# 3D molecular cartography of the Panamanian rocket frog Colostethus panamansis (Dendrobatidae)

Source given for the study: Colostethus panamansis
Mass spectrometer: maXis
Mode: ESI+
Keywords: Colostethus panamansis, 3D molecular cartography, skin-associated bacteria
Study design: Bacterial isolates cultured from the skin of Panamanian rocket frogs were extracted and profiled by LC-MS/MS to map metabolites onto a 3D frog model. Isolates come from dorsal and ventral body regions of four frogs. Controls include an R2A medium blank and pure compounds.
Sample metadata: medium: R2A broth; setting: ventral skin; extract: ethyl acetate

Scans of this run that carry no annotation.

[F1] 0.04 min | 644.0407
{"peak_mz": [296.9316, 305.7758, 307.8281, 338.9152, 377.9294, 429.7889, 445.7751, 451.8656, 458.8663, 501.9351, 529.7377, 540.0042, 602.0341], "int": [870, 719, 945, 741, 773, 956, 708, 999, 730, 730, 923, 741, 741]}

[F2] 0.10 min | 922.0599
{"peak_mz": [299.8237, 347.0869, 379.8268, 489.6960, 849.8967], "int": [999, 740, 768, 701, 644]}

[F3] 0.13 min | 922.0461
{"peak_mz": [162.9045, 214.0482, 315.8878, 504.7254, 606.7613, 622.0412, 644.0063, 693.5760, 695.5823, 776.5300, 784.6675, 789.9924, 795.9247], "int": [528, 471, 506, 563, 521, 760, 767, 549, 661, 542, 478, 999, 521]}

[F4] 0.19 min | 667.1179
{"peak_mz": [393.9652, 475.9911, 540.0085, 575.9023, 621.9611, 622.0311, 623.0352, 624.0474], "int": [45, 37, 130, 38, 82, 999, 146, 39]}

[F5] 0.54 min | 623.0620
{"peak_mz": [289.9430, 290.9299, 291.9398, 309.9507, 329.9573, 331.9550, 351.9641, 393.9718, 413.9783, 415.9734, 455.9880, 457.9846, 475.9942, 477.9909, 478.9861, 540.0067, 541.0083, 558.0168], "int": [86, 46, 44, 42, 42, 140, 80, 262, 155, 125, 200, 77, 228, 377, 44, 999, 116, 352]}

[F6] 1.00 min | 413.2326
{"peak_mz": [174.0791, 198.1090, 216.1246, 217.1255, 232.1176, 234.1335, 235.1319, 251.1539, 275.1603, 288.1106, 306.1229, 308.1333, 324.1305, 359.1795, 377.1928, 378.1801, 395.2004, 396.1992], "int": [56, 191, 999, 100, 100, 270, 95, 49, 66, 102, 161, 49, 57, 64, 440, 154, 280, 73]}

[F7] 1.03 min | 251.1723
{"peak_mz": [105.0047, 110.0618, 154.0880, 155.0880, 180.1069, 198.1123, 199.1186, 212.9519, 215.1390, 216.1230, 217.1259, 233.1452, 234.1330], "int": [30, 47, 147, 39, 31, 888, 93, 32, 183, 999, 155, 50, 96]}

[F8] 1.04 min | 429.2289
{"peak_mz": [174.0726, 176.0925, 212.1290, 214.1073, 230.1424, 232.1188, 233.1224, 250.1303, 273.1323, 288.1084, 291.1577, 306.1162, 375.1775, 391.2054, 393.1921, 394.1728, 411.1992, 412.2025], "int": [87, 79, 122, 307, 146, 999, 176, 271, 80, 112, 106, 177, 149, 117, 425, 163, 597, 175]}

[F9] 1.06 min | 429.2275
{"peak_mz": [214.1084, 232.1187, 246.1377, 249.1504, 250.1254, 267.1512, 288.1080, 291.1580, 306.1176, 324.1235, 357.1654, 375.1746, 376.1713, 391.2112, 393.1852, 394.1725, 411.1989, 412.1907], "int": [261, 989, 289, 168, 302, 178, 166, 226, 262, 173, 190, 434, 245, 169, 688, 370, 999, 228]}

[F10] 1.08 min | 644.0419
{"peak_mz": [122.9228, 174.9358, 190.9129, 191.0761, 207.0529, 226.9514, 236.9051, 242.9216, 258.8980, 260.8969, 272.9489, 288.9187, 290.9123, 369.1012, 479.2323, 521.2283, 641.2834, 642.2703], "int": [976, 521, 692, 629, 574, 554, 765, 712, 513, 352, 470, 400, 357, 415, 571, 911, 999, 544]}

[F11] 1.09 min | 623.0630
{"peak_mz": [122.9232, 191.0764, 226.9539, 242.9262, 258.9057, 289.9477, 290.9280, 331.9532, 349.9623, 391.9770, 393.9711, 413.9779, 415.9684, 455.9888, 475.9959, 477.9926, 540.0045, 558.0200], "int": [148, 108, 119, 301, 96, 101, 87, 97, 75, 87, 181, 116, 132, 96, 194, 369, 999, 375]}

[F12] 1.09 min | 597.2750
{"peak_mz": [106.9503, 122.9230, 174.9377, 190.9114, 191.0797, 195.1108, 226.9501, 242.9255, 258.9001, 273.1386, 315.1538, 378.9032, 399.1763, 435.1916, 447.1960, 477.2118, 478.2107, 561.2179], "int": [258, 741, 382, 354, 143, 198, 161, 865, 868, 212, 517, 176, 218, 999, 224, 510, 183, 189]}

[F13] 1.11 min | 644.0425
{"peak_mz": [106.9499, 122.9237, 124.9241, 174.9353, 190.9117, 207.0524, 226.9482, 236.9021, 242.9275, 258.8987, 260.8941, 274.8769, 288.9200, 304.8900, 362.9223, 378.9020, 641.2968, 642.2756], "int": [171, 999, 193, 389, 197, 286, 140, 342, 576, 476, 193, 298, 285, 237, 142, 210, 209, 174]}

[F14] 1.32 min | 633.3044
{"peak_mz": [194.1180, 212.1271, 228.1230, 230.1387, 246.1334, 256.1210, 274.1292, 292.1424, 453.2082, 517.2368, 535.2516, 561.2272, 579.2406, 580.2481, 597.2500, 598.2535, 615.2601, 616.2601], "int": [129, 315, 220, 604, 327, 114, 395, 193, 103, 103, 136, 95, 458, 94, 999, 284, 943, 249]}

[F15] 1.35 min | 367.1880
{"peak_mz": [98.0988, 130.0866, 140.0710, 142.0867, 144.1027, 164.1101, 186.0747, 188.0924, 194.1149, 212.1270, 217.1154, 228.1239, 230.1401, 274.1310, 283.1272, 313.1376, 331.1503, 365.1064], "int": [217, 209, 186, 999, 158, 151, 340, 123, 158, 267, 164, 107, 155, 123, 415, 113, 261, 819]}

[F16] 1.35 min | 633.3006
{"peak_mz": [194.1143, 212.1274, 228.1220, 230.1391, 246.1380, 274.1314, 290.1247, 292.1373, 517.2413, 535.2449, 553.2629, 579.2452, 595.2411, 597.2504, 598.2477, 615.2648, 616.2634, 631.2659], "int": [211, 472, 276, 432, 434, 449, 169, 260, 246, 322, 164, 402, 183, 989, 192, 999, 329, 210]}

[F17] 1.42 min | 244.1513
{"peak_mz": [110.0691, 125.0709, 137.0718, 140.0685, 155.0816, 156.0836, 156.1022, 157.0956, 167.0807, 184.1113, 185.0917, 186.0943, 209.0932, 210.1152, 214.1241, 226.1317, 227.1151, 228.1233], "int": [64, 44, 57, 61, 496, 61, 129, 364, 93, 63, 999, 156, 45, 42, 41, 45, 121, 299]}

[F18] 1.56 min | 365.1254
{"peak_mz": [118.0856, 122.0576, 124.0368, 143.0307, 152.0709, 160.0956, 186.1113, 188.0909, 191.0347, 200.0424, 203.0516, 204.0571, 217.1173, 244.0793, 281.1085, 281.1402, 283.1251, 329.1344], "int": [385, 170, 194, 545, 167, 141, 132, 357, 138, 167, 999, 130, 173, 208, 397, 169, 261, 181]}

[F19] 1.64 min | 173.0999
{"peak_mz": [97.0794, 98.0554, 116.0703, 117.0718, 127.0831, 128.0758, 159.0856, 171.0225, 171.1153], "int": [49, 54, 999, 195, 84, 54, 51, 42, 130]}

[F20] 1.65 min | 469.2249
{"peak_mz": [164.1084, 192.1016, 198.1105, 202.1071, 210.1134, 216.1228, 260.1102, 339.1566, 357.1662, 367.1494, 385.1597, 386.1678, 387.1731, 397.1613, 415.1703, 433.1804, 451.1937, 453.2104], "int": [201, 169, 188, 210, 141, 466, 234, 172, 287, 170, 999, 239, 181, 225, 557, 216, 176, 140]}

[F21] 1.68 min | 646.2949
{"peak_mz": [214.0733, 221.1283, 232.0812, 233.0862, 253.1194, 265.1199, 283.1299, 301.1451, 319.1489, 320.1597, 544.2169, 574.2233, 592.2327, 610.2501, 611.2251, 611.2578, 628.2558, 644.0065], "int": [197, 76, 999, 78, 522, 77, 269, 98, 207, 91, 86, 112, 81, 94, 76, 86, 81, 77]}

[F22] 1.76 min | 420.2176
{"peak_mz": [95.0508, 110.0620, 141.1033, 192.0985, 209.1334, 211.1079, 212.1210, 223.1108, 239.1038, 241.1191, 258.1406, 270.1458, 336.1561, 337.1638, 348.1562, 366.1678, 384.1792, 402.1981], "int": [103, 86, 103, 105, 100, 445, 87, 207, 239, 235, 102, 364, 999, 101, 202, 176, 167, 139]}

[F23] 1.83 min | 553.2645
{"peak_mz": [111.0429, 128.0699, 184.0606, 201.0863, 225.1212, 255.1306, 279.0956, 293.1096, 320.1408, 328.1475, 366.1588, 391.1859, 420.1721, 425.1958, 455.2050, 469.1920, 481.1802, 499.2038], "int": [243, 999, 187, 189, 262, 190, 151, 235, 141, 181, 176, 148, 185, 305, 153, 380, 146, 310]}

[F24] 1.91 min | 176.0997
{"peak_mz": [112.0754, 113.0811, 130.0867, 158.0848], "int": [999, 111, 151, 68]}

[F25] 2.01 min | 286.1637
{"peak_mz": [112.0570, 128.0670, 136.0741, 138.0557, 139.0508, 154.0824, 155.0813, 181.0970, 182.1006, 199.1106, 208.1138, 209.0926, 210.0979, 212.1252, 217.1260, 227.1022, 228.1092, 269.1176], "int": [56, 55, 63, 70, 163, 60, 68, 999, 133, 84, 68, 503, 154, 48, 49, 630, 152, 48]}

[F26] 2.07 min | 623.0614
{"peak_mz": [269.9358, 289.9442, 291.9374, 331.9543, 333.9502, 351.9600, 353.9548, 393.9710, 413.9771, 415.9747, 455.9867, 457.9853, 475.9930, 477.9889, 478.9873, 540.0060, 541.0089, 558.0161], "int": [51, 88, 57, 148, 50, 102, 53, 246, 150, 114, 210, 82, 241, 381, 53, 999, 118, 305]}

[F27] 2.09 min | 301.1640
{"peak_mz": [111.0740, 127.0860, 128.0942, 142.0826, 147.0796, 148.0823, 155.0818, 156.0844, 166.1012, 175.1200, 186.0813, 197.1013, 199.1128, 210.0964, 244.1281, 255.1053, 259.1434, 269.1360], "int": [105, 999, 103, 109, 119, 115, 901, 149, 101, 145, 136, 131, 141, 166, 178, 174, 101, 136]}

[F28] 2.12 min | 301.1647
{"peak_mz": [127.0867, 128.0915, 141.1044, 155.0789, 166.1027, 167.0815, 169.0966, 173.1050, 197.1062, 199.1074, 211.0079, 225.0907, 225.1251, 226.1458, 227.1192, 244.1313, 284.0069, 285.1165], "int": [999, 162, 178, 559, 103, 180, 144, 94, 108, 144, 97, 106, 112, 94, 113, 338, 115, 107]}

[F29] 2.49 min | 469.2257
{"peak_mz": [164.1076, 176.1084, 198.1132, 216.1224, 217.1234, 223.1423, 228.1200, 235.1221, 243.1315, 307.1596, 335.1634, 351.1567, 353.1663, 385.1592, 386.1681, 397.1613, 415.1703, 433.2255], "int": [178, 459, 205, 640, 145, 165, 199, 576, 470, 254, 199, 200, 181, 999, 325, 193, 443, 183]}

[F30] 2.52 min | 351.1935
{"peak_mz": [110.0609, 118.0891, 122.0580, 126.0916, 162.0893, 164.1026, 176.1078, 183.1135, 188.0905, 189.1235, 221.1281, 225.1227, 265.1171, 267.1336, 268.1416, 279.1399, 297.1409, 333.1747], "int": [217, 151, 137, 759, 137, 157, 278, 155, 151, 138, 188, 213, 258, 999, 270, 150, 235, 197]}
